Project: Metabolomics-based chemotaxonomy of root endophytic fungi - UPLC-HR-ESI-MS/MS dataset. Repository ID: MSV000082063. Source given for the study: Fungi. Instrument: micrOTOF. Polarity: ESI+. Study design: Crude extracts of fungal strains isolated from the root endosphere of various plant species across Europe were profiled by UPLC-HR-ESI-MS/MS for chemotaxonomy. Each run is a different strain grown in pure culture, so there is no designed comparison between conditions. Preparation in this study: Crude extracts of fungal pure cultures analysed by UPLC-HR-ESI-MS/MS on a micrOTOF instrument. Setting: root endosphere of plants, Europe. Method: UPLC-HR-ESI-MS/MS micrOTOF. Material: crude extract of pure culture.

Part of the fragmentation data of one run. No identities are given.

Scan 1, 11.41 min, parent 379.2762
masses <- c(113.0432, 125.1338, 266.2596, 171.0265, 333.2413, 95.0872, 243.1153, 267.2035, 194.0461, 95.0934, 95.0810, 180.0719, 247.1924, 322.7742)
heights <- c(100, 83, 74, 61, 59, 56, 55, 52, 51, 41, 34, 34, 22, 20)

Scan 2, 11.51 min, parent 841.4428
masses <- c(184.0740, 417.1978, 365.2318, 352.1929, 462.8666, 123.0890, 264.1599, 837.2391, 383.3669, 708.3746, 369.3459, 505.3663, 596.3370, 177.1013, 341.2540, 352.1095, 743.3649, 809.3761, 263.0668, 295.2163, 209.0472, 677.4475, 484.2185, 383.1680)
heights <- c(100, 67, 66, 65, 62, 61, 55, 53, 51, 49, 48, 48, 48, 47, 47, 47, 47, 45, 43, 43, 42, 42, 39, 37)

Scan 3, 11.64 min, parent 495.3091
masses <- c(325.1519, 121.0959, 167.0383, 117.0006, 427.2334, 327.1592, 338.1986, 271.1213, 199.0322, 268.2011, 237.2000, 397.3073, 197.0569, 328.1709, 187.0155, 201.0353, 184.0654, 310.1768, 171.0016, 240.0944, 207.0684)
heights <- c(100, 79, 72, 62, 62, 57, 54, 53, 51, 51, 50, 50, 50, 50, 49, 49, 48, 45, 44, 43, 43)

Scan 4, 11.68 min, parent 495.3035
masses <- c(260.1392, 171.0348, 200.2077, 227.9793, 223.0863, 169.0554, 448.2000, 184.9886, 186.9981, 259.0340, 182.1746, 150.9466, 197.1282, 225.1115, 282.1598, 323.0823, 184.0051, 201.0894, 409.2193, 411.3806, 325.1634, 146.0630, 307.0973)
heights <- c(100, 90, 90, 82, 81, 67, 67, 64, 62, 62, 60, 57, 56, 56, 51, 51, 49, 49, 47, 45, 42, 40, 40)

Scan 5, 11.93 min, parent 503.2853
masses <- c(337.1483, 203.0213, 341.1836, 181.0448, 385.8830, 213.0330, 223.1053, 501.3764, 207.0592, 183.0157, 401.1142, 201.0263, 339.2039, 340.1871, 241.0795, 501.7747, 189.0010, 197.0480, 225.1115, 463.2493, 156.0295, 331.1460, 189.0184, 223.0768)
heights <- c(100, 85, 77, 74, 72, 70, 64, 64, 61, 60, 59, 55, 55, 54, 52, 52, 50, 50, 50, 50, 49, 49, 48, 47)

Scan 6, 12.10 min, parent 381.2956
masses <- c(109.1075, 224.1120, 235.1406, 377.2731, 272.9650, 379.2247, 225.8744)
heights <- c(100, 59, 52, 52, 46, 35, 27)

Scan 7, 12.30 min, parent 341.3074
masses <- c(95.0872, 109.1075, 131.1147, 147.1165, 156.9909, 95.0810, 95.0934, 144.0589, 95.0996, 95.0748, 201.1254, 95.1058, 138.9668)
heights <- c(100, 98, 95, 86, 73, 70, 66, 65, 30, 19, 18, 16, 16)

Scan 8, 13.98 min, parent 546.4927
masses <- c(102.1309, 140.1372, 103.1217, 227.2223, 476.2851, 111.0800, 411.4064, 446.2659)
heights <- c(100, 90, 74, 73, 71, 65, 47, 34)
